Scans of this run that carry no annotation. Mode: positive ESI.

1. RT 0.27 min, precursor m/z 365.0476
HIGH [> 50 %] | 110.052, 195.082, 254.119
MID [10–50 %] | 118.069, 140.047, 176.039, 203.020, 233.049, 235.081, 365.048

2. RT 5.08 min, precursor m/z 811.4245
HIGH [> 50 %] | 473.278
MID [10–50 %] | 272.164, 301.099, 376.229, 455.264, 474.283, 526.293
LOW [≤ 10 %] | 229.152, 245.129, 649.836

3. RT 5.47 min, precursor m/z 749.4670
HIGH [> 50 %] | 266.151
MID [10–50 %] | 267.155, 509.313
LOW [≤ 10 %] | 264.136, 284.160, 393.738, 506.307, 506.803, 508.307, 510.315

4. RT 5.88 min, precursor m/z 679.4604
HIGH [> 50 %] | 679.456
MID [10–50 %] | 115.071, 177.163, 213.123, 393.140, 399.099, 421.212, 504.022, 553.075, 647.840

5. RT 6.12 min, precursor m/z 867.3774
HIGH [> 50 %] | 453.167
MID [10–50 %] | 454.170, 455.167
LOW [≤ 10 %] | 437.189

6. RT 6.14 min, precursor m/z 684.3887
HIGH [> 50 %] | 270.185
MID [10–50 %] | 268.165, 270.217, 271.189, 272.199, 437.197
LOW [≤ 10 %] | 300.106, 438.198, 486.591, 556.142

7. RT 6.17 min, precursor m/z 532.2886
HIGH [> 50 %] | 437.192, 438.195
MID [10–50 %] | 119.083, 131.006, 201.120, 303.113, 439.195
LOW [≤ 10 %] | 272.975, 372.666, 414.179

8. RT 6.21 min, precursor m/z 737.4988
HIGH [> 50 %] | 437.190, 737.502
MID [10–50 %] | 248.064, 316.167, 384.018, 437.262, 438.193, 440.206, 550.176, 644.015

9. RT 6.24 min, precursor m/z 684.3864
HIGH [> 50 %] | 270.185, 272.201
MID [10–50 %] | 271.184, 273.201, 294.180, 437.185
LOW [≤ 10 %] | 63.016, 271.705, 302.128, 431.989

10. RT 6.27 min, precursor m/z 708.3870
HIGH [> 50 %] | 437.188
MID [10–50 %] | 279.131, 360.935, 437.286, 438.134, 438.196, 438.296, 483.111, 571.781, 600.999

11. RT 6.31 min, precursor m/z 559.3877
HIGH [> 50 %] | 272.199, 288.195
MID [10–50 %] | 129.101, 177.028, 177.944, 270.185, 273.203, 289.196, 289.241, 292.163

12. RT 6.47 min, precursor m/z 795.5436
HIGH [> 50 %] | 795.543
MID [10–50 %] | 134.942, 177.134, 388.080, 451.169, 684.996
LOW [≤ 10 %] | 140.065, 437.184, 531.297, 660.679

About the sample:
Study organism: Homo sapiens
Instrument: maXis
Preparation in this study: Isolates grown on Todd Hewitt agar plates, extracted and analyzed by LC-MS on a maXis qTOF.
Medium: Todd Hewitt agar
Material: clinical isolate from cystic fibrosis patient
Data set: CF Strains Todd Hewitt Agar
Accession: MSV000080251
